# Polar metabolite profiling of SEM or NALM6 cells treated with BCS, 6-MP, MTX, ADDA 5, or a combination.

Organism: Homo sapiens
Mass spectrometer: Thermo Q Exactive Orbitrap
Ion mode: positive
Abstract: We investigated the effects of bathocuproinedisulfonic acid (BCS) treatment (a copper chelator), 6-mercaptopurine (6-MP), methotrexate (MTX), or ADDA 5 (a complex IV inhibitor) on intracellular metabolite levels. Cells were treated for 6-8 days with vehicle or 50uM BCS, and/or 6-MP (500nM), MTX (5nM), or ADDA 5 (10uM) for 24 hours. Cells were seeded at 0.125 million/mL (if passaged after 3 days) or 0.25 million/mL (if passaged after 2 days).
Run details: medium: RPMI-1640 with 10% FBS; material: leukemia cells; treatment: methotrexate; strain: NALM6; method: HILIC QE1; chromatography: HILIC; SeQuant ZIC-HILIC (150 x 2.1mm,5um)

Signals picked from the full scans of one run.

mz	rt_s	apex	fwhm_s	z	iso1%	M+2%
175.148	126	4.4e5	11	-	-	-
153.091	126	4.4e5	6	-	-	-
311.113	126	4.2e5	8	-	-	-
200.164	126	4.0e5	13	-	-	-
514.138	126	4.0e5	6	-	-	-
280.100	126	3.8e5	40	-	-	-
518.319	126	3.7e5	10	-	-	-
137.096	126	3.7e5	8	-	-	-
438.220	126	3.5e5	10	-	-	-
112.075	126	3.5e5	16	-	-	-
510.355	126	3.4e5	11	-	-	-
374.362	126	3.4e5	22	-	-	-
149.132	126	3.4e5	6	-	-	-
606.369	126	3.3e5	8	-	-	-
316.321	126	3.0e5	6	-	-	-
413.021	126	3.0e5	10	-	-	-
179.106	126	3.0e5	6	-	-	-
217.107	128	7.8e5	6	-	-	-
184.169	128	7.7e5	11	-	-	-
310.110	128	7.1e5	29	-	-	-
427.095	128	6.6e5	6	-	-	-
260.185	128	5.7e5	14	-	-	-
178.122	128	4.4e5	22	-	-	-
604.353	128	4.3e5	8	-	-	-
332.330	128	3.9e5	40	-	-	-
396.199	128	3.6e5	13	-	-	-
234.148	128	3.1e5	8	-	-	-
330.336	128	2.1e5	37	-	-	-
258.169	130	7.0e5	14	-	-	-
395.995	130	5.1e5	13	-	-	-
403.070	130	5.1e5	6	-	-	-
364.059	130	4.8e5	8	-	-	-
240.232	130	4.6e5	6	-	-	-
346.156	130	3.8e5	6	-	-	-
522.080	131	8.5e5	6	-	-	-
552.091	131	7.9e5	5	-	-	-
506.086	131	7.6e5	6	-	-	-
219.056	131	7.5e5	8	-	-	-
224.028	131	6.7e5	5	-	-	-
358.064	131	6.0e5	5	-	-	-
421.135	131	6.0e5	10	-	-	-
331.139	131	5.8e5	8	-	-	-
818.637	131	5.5e5	6	-	-	-
307.092	131	5.4e5	6	-	-	-
269.076	131	5.3e5	5	-	-	-
209.092	131	4.2e5	10	-	-	-
435.219	131	4.2e5	11	-	-	-
183.101	131	3.5e5	8	-	-	-
180.102	131	3.4e5	11	-	-	-
72.068	133	7.7e5	6	-	-	-
196.079	133	6.8e5	19	-	-	-
341.097	133	6.6e5	21	-	-	-
435.150	133	5.4e5	14	-	-	-
437.075	133	4.5e5	8	-	-	-
341.170	133	4.2e5	5	-	-	-
423.151	133	3.8e5	11	-	-	-
844.651	133	3.3e5	22	-	-	-
124.124	134	7.9e5	8	-	-	-
124.078	134	6.6e5	10	-	-	-
369.351	134	3.6e5	13	-	-	-
495.135	134	2.0e5	6	-	-	-
261.134	136	9.0e5	10	-	-	-
298.103	136	5.6e5	13	-	-	-
255.061	136	5.4e5	16	-	-	-
296.087	136	4.9e5	14	-	-	-
239.078	136	4.2e5	13	-	-	-
282.108	136	3.2e5	18	-	-	-
324.090	136	2.5e5	18	-	-	-
272.087	136	2.0e5	16	-	-	-
327.022	136	1.9e5	8	-	-	-
241.045	136	1.9e5	10	-	-	-
257.076	138	7.3e5	14	-	-	-
256.175	138	7.1e5	8	-	-	-
404.075	138	6.7e5	16	-	-	-
311.048	138	6.3e5	13	-	-	-
493.119	138	5.3e5	13	-	-	-
240.063	138	4.8e5	18	-	-	-
280.092	138	4.8e5	13	-	-	-
328.077	138	4.2e5	11	-	-	-
147.055	138	3.6e5	19	-	-	-
296.123	138	2.8e5	18	-	-	-
254.077	138	2.4e5	14	-	-	-
251.175	138	2.0e5	6	-	-	-
312.082	138	1.9e5	13	-	-	-
330.093	138	1.8e5	11	-	-	-
300.082	138	1.4e5	10	-	-	-
288.082	139	3.1e5	13	-	-	-
299.004	139	2.1e5	13	-	-	-
179.063	139	1.9e5	148	-	-	-
261.048	139	1.7e5	18	-	-	-
347.083	141	7.2e5	18	-	-	-
309.108	142	3.2e5	30	-	-	-
261.086	142	3.0e5	22	-	-	-
220.071	142	2.7e5	45	-	-	-
113.107	142	1.3e5	8	-	-	-
478.091	144	4.1e5	19	-	-	-
174.148	144	3.6e5	13	-	-	-
264.097	144	2.9e5	19	-	-	-
220.108	144	2.6e5	24	-	-	-
300.289	144	2.4e5	21	-	-	-
